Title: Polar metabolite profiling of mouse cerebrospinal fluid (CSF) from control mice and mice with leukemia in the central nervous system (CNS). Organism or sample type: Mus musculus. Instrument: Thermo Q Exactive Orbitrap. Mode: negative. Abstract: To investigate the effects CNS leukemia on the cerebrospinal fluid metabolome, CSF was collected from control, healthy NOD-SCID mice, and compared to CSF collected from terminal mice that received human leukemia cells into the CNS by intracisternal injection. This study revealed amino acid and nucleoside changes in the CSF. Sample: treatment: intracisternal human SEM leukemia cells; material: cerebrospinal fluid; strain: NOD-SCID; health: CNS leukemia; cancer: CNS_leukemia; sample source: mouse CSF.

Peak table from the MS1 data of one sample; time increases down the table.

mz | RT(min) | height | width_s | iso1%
617.123 | 7.96 | 4.5e5 | 25 | -
127.040 | 7.96 | 4.5e5 | 19 | -
493.101 | 7.96 | 4.5e5 | 21 | -
292.036 | 7.96 | 4.3e5 | 10 | -
464.087 | 7.96 | 4.1e5 | 19 | -
307.038 | 7.96 | 4.0e5 | 13 | -
204.051 | 7.99 | 3.5e6 | 32 | -
206.031 | 7.99 | 3.5e6 | 35 | -
202.036 | 7.99 | 2.5e6 | 17 | -
292.074 | 7.99 | 1.3e6 | 10 | -
170.010 | 7.99 | 1.2e6 | 22 | -
260.059 | 7.99 | 1.1e6 | 11 | -
278.069 | 7.99 | 1.0e6 | 7 | 31
371.044 | 7.99 | 9.3e5 | 9 | -
322.059 | 7.99 | 9.2e5 | 11 | -
321.064 | 7.99 | 8.6e5 | 13 | -
158.046 | 7.99 | 7.7e5 | 43 | -
449.058 | 7.99 | 6.4e5 | 10 | -
213.041 | 7.99 | 5.9e5 | 38 | -
108.000 | 7.99 | 5.7e5 | 35 | -
399.090 | 7.99 | 5.1e5 | 16 | -
230.067 | 7.99 | 5.0e5 | 16 | -
207.051 | 7.99 | 4.9e5 | 10 | -
370.100 | 7.99 | 4.7e5 | 5 | -
175.025 | 7.99 | 4.5e5 | 25 | -
511.112 | 7.99 | 4.5e5 | 8 | -
163.113 | 7.99 | 3.9e5 | 8 | -
303.052 | 8.00 | 3.3e6 | 12 | -
328.036 | 8.00 | 1.4e6 | 14 | -
423.096 | 8.00 | 4.0e5 | 13 | -
233.048 | 8.01 | 4.4e6 | 33 | -
437.075 | 8.01 | 4.2e6 | 11 | 19
381.079 | 8.01 | 3.4e6 | 17 | 15
325.998 | 8.01 | 2.3e6 | 10 | -
389.074 | 8.01 | 2.2e6 | 21 | 24
293.034 | 8.01 | 2.0e6 | 14 | -
127.999 | 8.01 | 1.9e6 | 40 | -
626.999 | 8.01 | 1.6e6 | 15 | 31
321.083 | 8.01 | 1.6e6 | 27 | -
276.053 | 8.01 | 1.6e6 | 13 | -
331.048 | 8.01 | 1.2e6 | 18 | -
349.059 | 8.01 | 1.2e6 | 16 | -
436.079 | 8.01 | 1.1e6 | 13 | -
270.008 | 8.01 | 1.1e6 | 14 | -
232.051 | 8.01 | 1.1e6 | 22 | -
375.058 | 8.01 | 1.0e6 | 27 | 40
405.085 | 8.01 | 9.7e5 | 12 | -
290.033 | 8.01 | 8.6e5 | 17 | -
422.004 | 8.01 | 8.6e5 | 12 | -
330.036 | 8.01 | 7.9e5 | 14 | -
689.028 | 8.01 | 7.8e5 | 14 | -
406.081 | 8.01 | 6.8e5 | 8 | -
152.036 | 8.01 | 6.6e5 | 30 | -
387.057 | 8.01 | 6.6e5 | 36 | 41
467.085 | 8.01 | 6.5e5 | 8 | -
122.976 | 8.01 | 6.1e5 | 22 | -
517.065 | 8.01 | 6.0e5 | 14 | -
283.013 | 8.01 | 5.8e5 | 5 | -
625.952 | 8.01 | 5.8e5 | 12 | -
224.003 | 8.01 | 5.8e5 | 12 | -
460.901 | 8.01 | 5.7e5 | 41 | -
435.096 | 8.01 | 5.7e5 | 11 | -
273.025 | 8.01 | 5.7e5 | 10 | -
157.014 | 8.01 | 5.7e5 | 18 | -
415.033 | 8.01 | 5.7e5 | 17 | -
391.089 | 8.01 | 5.5e5 | 33 | -
317.033 | 8.01 | 5.3e5 | 11 | -
522.092 | 8.01 | 5.1e5 | 8 | -
378.086 | 8.01 | 4.9e5 | 13 | -
246.030 | 8.01 | 4.9e5 | 6 | -
524.035 | 8.01 | 4.8e5 | 14 | -
398.058 | 8.01 | 4.6e5 | 11 | -
358.047 | 8.01 | 4.6e5 | 6 | -
185.987 | 8.01 | 4.2e5 | 16 | -
509.079 | 8.01 | 4.0e5 | 11 | -
289.037 | 8.01 | 4.0e5 | 11 | -
359.044 | 8.03 | 1.4e6 | 9 | -
350.054 | 8.03 | 1.1e6 | 10 | -
333.064 | 8.03 | 9.5e5 | 13 | -
377.073 | 8.03 | 7.5e5 | 23 | -
491.085 | 8.04 | 8.0e5 | 8 | -
125.036 | 8.04 | 4.9e5 | 8 | -
350.976 | 8.06 | 2.6e6 | 3 | -
449.075 | 8.06 | 1.4e6 | 14 | -
377.054 | 8.06 | 1.3e6 | 14 | -
276.988 | 8.06 | 1.1e6 | 3 | -
586.994 | 8.06 | 8.2e5 | 12 | -
260.993 | 8.06 | 8.1e5 | 4 | -
321.985 | 8.06 | 7.6e5 | 7 | -
351.075 | 8.07 | 4.0e6 | 7 | 9
336.075 | 8.07 | 3.3e6 | 8 | 21
247.027 | 8.07 | 3.0e6 | 8 | -
334.058 | 8.07 | 2.9e6 | 12 | -
189.052 | 8.07 | 1.9e6 | 46 | -
160.025 | 8.07 | 1.8e6 | 49 | -
390.049 | 8.07 | 1.6e6 | 15 | -
278.057 | 8.07 | 1.5e6 | 8 | -
379.070 | 8.07 | 1.4e6 | 13 | -
389.055 | 8.07 | 1.2e6 | 21 | -
323.043 | 8.07 | 1.1e6 | 29 | -
